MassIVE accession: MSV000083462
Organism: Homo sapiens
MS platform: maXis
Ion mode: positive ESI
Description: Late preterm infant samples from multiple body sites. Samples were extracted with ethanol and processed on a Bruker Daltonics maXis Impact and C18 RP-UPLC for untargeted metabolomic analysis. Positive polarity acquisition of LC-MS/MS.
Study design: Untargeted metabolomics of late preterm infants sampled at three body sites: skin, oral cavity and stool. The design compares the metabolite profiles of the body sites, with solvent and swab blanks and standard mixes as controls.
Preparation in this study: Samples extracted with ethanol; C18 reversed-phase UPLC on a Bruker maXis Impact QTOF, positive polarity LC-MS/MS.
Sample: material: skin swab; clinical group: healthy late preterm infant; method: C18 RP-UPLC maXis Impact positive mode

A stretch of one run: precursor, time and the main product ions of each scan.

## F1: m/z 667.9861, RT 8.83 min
> 175.136 = 304
> 325.200 = 507
> 365.140 = 817
> 366.150 = 261
> 389.262 = 391
> 447.286 = 287
> 563.407 = 220
> 664.474 = 725
> 665.502 = 1000

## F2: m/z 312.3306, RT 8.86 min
> 105.036 = 217
> 118.971 = 54
> 135.081 = 64
> 139.988 = 78
> 149.061 = 1000
> 150.065 = 61
> 312.333 = 464

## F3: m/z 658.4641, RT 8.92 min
> 115.078 = 238
> 156.101 = 68
> 175.132 = 60
> 233.180 = 66
> 305.163 = 175
> 311.189 = 89
> 387.245 = 87
> 389.253 = 84
> 445.278 = 69
> 563.375 = 67
> 655.442 = 1000
> 655.942 = 562
> 656.448 = 235
> 656.953 = 74

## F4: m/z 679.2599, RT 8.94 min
> 108.087 = 49
> 337.109 = 528
> 338.113 = 123
> 365.141 = 1000
> 366.144 = 229

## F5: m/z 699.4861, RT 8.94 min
> 117.094 = 14
> 133.087 = 11
> 175.134 = 23
> 311.290 = 18
> 313.208 = 13
> 337.108 = 10
> 447.315 = 11
> 563.388 = 12
> 621.428 = 13
> 679.458 = 13
> 696.462 = 13
> 697.414 = 14
> 697.488 = 18
> 699.485 = 1000

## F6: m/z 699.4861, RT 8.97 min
> 117.094 = 16
> 175.136 = 16
> 331.213 = 11
> 390.257 = 9
> 447.299 = 9
> 459.332 = 13
> 505.346 = 8
> 563.392 = 15
> 621.433 = 11
> 696.465 = 12
> 696.971 = 10
> 697.480 = 9
> 697.530 = 11
> 699.486 = 1000

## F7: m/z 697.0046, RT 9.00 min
> 117.090 = 465
> 157.124 = 591
> 175.136 = 914
> 313.199 = 611
> 331.201 = 475
> 337.105 = 449
> 389.261 = 505
> 505.340 = 985
> 563.382 = 1000
> 621.420 = 672
> 679.475 = 631
> 693.469 = 576
> 694.476 = 657
> 695.480 = 864

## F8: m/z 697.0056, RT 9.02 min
> 117.092 = 661
> 186.128 = 448
> 331.220 = 782
> 337.117 = 418
> 384.330 = 937
> 389.260 = 808
> 401.357 = 1000
> 447.303 = 808
> 505.341 = 645
> 563.385 = 745
> 665.601 = 887
> 679.463 = 402
> 693.465 = 506
> 694.467 = 669

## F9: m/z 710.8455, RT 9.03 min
> 108.088 = 53
> 117.093 = 58
> 157.125 = 67
> 233.176 = 65
> 337.111 = 117
> 365.140 = 1000
> 366.143 = 331
> 447.302 = 54
> 563.392 = 44
> 707.417 = 43
> 707.502 = 177
> 708.498 = 49

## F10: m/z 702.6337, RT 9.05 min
> 355.302 = 47
> 365.140 = 152
> 384.331 = 703
> 385.334 = 167
> 401.359 = 354
> 402.358 = 81
> 665.604 = 189
> 666.609 = 91
> 698.979 = 126
> 699.483 = 1000
> 699.986 = 806
> 700.488 = 348
> 700.991 = 116

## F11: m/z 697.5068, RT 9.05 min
> 117.093 = 49
> 175.138 = 52
> 355.308 = 62
> 367.302 = 48
> 384.331 = 1000
> 385.338 = 126
> 401.357 = 455
> 402.361 = 76
> 447.298 = 87
> 505.340 = 42
> 665.608 = 266
> 666.609 = 56

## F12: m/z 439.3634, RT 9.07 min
> 95.085 = 33
> 121.103 = 67
> 123.082 = 25
> 135.115 = 29
> 149.100 = 52
> 191.184 = 41
> 215.181 = 38
> 275.205 = 24
> 287.257 = 39
> 288.243 = 29
> 301.222 = 61
> 421.360 = 28
> 422.364 = 29
> 439.362 = 1000

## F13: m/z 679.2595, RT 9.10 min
> 337.108 = 524
> 338.113 = 84
> 365.141 = 1000
> 366.144 = 218
> 381.388 = 132
> 645.640 = 131
> 646.642 = 41
> 677.461 = 49

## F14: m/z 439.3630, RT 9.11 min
> 109.103 = 59
> 147.121 = 56
> 149.096 = 75
> 287.244 = 55
> 301.217 = 56
> 439.364 = 1000

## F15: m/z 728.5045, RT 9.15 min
> 175.135 = 12
> 186.127 = 9
> 331.214 = 10
> 337.110 = 9
> 371.247 = 9
> 389.258 = 8
> 447.295 = 16
> 724.971 = 15
> 725.503 = 73
> 725.839 = 93
> 726.172 = 74
> 726.509 = 27
> 726.841 = 9
> 728.506 = 1000

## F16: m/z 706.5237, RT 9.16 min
> 87.046 = 87
> 99.083 = 57
> 108.087 = 171
> 115.076 = 165
> 117.092 = 227
> 137.110 = 64
> 157.124 = 77
> 175.136 = 193
> 233.178 = 134
> 365.142 = 1000
> 366.144 = 187
> 385.339 = 54
> 703.455 = 68
> 703.533 = 93

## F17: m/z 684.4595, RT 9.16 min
> 338.114 = 102
> 339.121 = 75
> 364.365 = 52
> 365.141 = 66
> 366.145 = 79
> 367.147 = 93
> 381.390 = 212
> 382.396 = 79
> 645.637 = 149
> 646.649 = 132
> 677.453 = 36
> 680.956 = 69
> 681.454 = 45
> 684.463 = 1000

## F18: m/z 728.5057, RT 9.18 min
> 117.093 = 15
> 175.136 = 10
> 389.258 = 16
> 447.297 = 25
> 505.338 = 24
> 563.380 = 13
> 621.422 = 9
> 679.468 = 17
> 724.975 = 8
> 725.505 = 65
> 725.840 = 63
> 726.167 = 36
> 726.511 = 22
> 728.505 = 1000

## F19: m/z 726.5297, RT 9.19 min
> 117.092 = 467
> 157.107 = 838
> 337.109 = 444
> 389.255 = 578
> 447.303 = 944
> 505.342 = 1000
> 563.386 = 704
> 564.385 = 391
> 622.437 = 427
> 679.469 = 763
> 723.400 = 793
> 723.609 = 433
> 724.470 = 645
> 724.982 = 447

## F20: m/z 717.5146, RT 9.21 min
> 115.076 = 414
> 117.093 = 934
> 157.105 = 331
> 175.134 = 604
> 233.178 = 415
> 313.202 = 388
> 331.213 = 326
> 389.256 = 962
> 390.260 = 305
> 447.298 = 1000
> 505.341 = 761
> 563.381 = 702
> 621.428 = 696
> 679.467 = 639

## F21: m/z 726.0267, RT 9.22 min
> 99.081 = 187
> 117.094 = 228
> 157.108 = 202
> 186.125 = 164
> 337.108 = 1000
> 338.108 = 148
> 389.254 = 186
> 447.298 = 397
> 505.340 = 234
> 621.427 = 210
> 679.477 = 192
> 723.404 = 239
> 723.541 = 157
> 724.484 = 204

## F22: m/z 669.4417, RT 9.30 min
> 325.206 = 141
> 365.137 = 303
> 366.146 = 100
> 667.409 = 175
> 669.437 = 1000

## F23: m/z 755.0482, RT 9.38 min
> 117.094 = 648
> 175.134 = 376
> 186.126 = 808
> 233.175 = 444
> 389.259 = 529
> 447.298 = 688
> 505.337 = 883
> 506.347 = 354
> 563.384 = 1000
> 564.384 = 297
> 621.365 = 294
> 621.424 = 601
> 622.427 = 317
> 679.470 = 461

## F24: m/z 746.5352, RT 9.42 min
> 115.077 = 543
> 117.093 = 860
> 175.136 = 740
> 186.126 = 396
> 313.201 = 431
> 371.243 = 321
> 389.257 = 828
> 445.281 = 342
> 447.297 = 1000
> 503.326 = 333
> 505.339 = 830
> 563.382 = 663
> 621.427 = 539
> 679.472 = 615

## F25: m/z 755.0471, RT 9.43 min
> 99.082 = 417
> 186.125 = 458
> 313.207 = 381
> 331.216 = 494
> 371.248 = 429
> 387.243 = 420
> 389.254 = 446
> 445.281 = 388
> 447.298 = 1000
> 505.343 = 878
> 561.363 = 397
> 563.380 = 567
> 564.380 = 381
> 737.514 = 429

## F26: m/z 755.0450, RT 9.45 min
> 115.077 = 492
> 117.092 = 1000
> 186.127 = 348
> 337.112 = 547
> 389.253 = 883
> 390.254 = 414
> 447.301 = 680
> 505.338 = 789
> 563.386 = 801
> 621.419 = 719
> 679.452 = 504
> 737.505 = 832
> 751.531 = 410
> 753.539 = 434

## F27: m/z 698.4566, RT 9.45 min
> 87.046 = 56
> 337.102 = 39
> 384.329 = 132
> 675.457 = 71
> 675.965 = 56
> 695.539 = 37
> 698.458 = 1000

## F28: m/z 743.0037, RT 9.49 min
> 115.076 = 105
> 117.090 = 104
> 157.127 = 68
> 175.136 = 128
> 185.117 = 94
> 387.241 = 111
> 389.259 = 112
> 445.285 = 92
> 447.297 = 176
> 505.341 = 162
> 563.383 = 79
> 621.429 = 84
> 679.463 = 97
> 743.005 = 1000

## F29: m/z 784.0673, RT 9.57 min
> 115.079 = 458
> 117.092 = 906
> 157.121 = 360
> 175.134 = 816
> 186.125 = 445
> 233.177 = 450
> 337.112 = 422
> 389.253 = 854
> 447.301 = 610
> 505.342 = 957
> 563.384 = 638
> 621.424 = 1000
> 679.464 = 634
> 737.502 = 606

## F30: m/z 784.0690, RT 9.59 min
> 108.088 = 344
> 117.093 = 543
> 175.133 = 587
> 186.129 = 307
> 233.180 = 387
> 313.203 = 298
> 331.219 = 334
> 389.258 = 589
> 447.298 = 1000
> 505.338 = 799
> 563.384 = 468
> 621.426 = 667
> 679.460 = 387
> 737.511 = 450
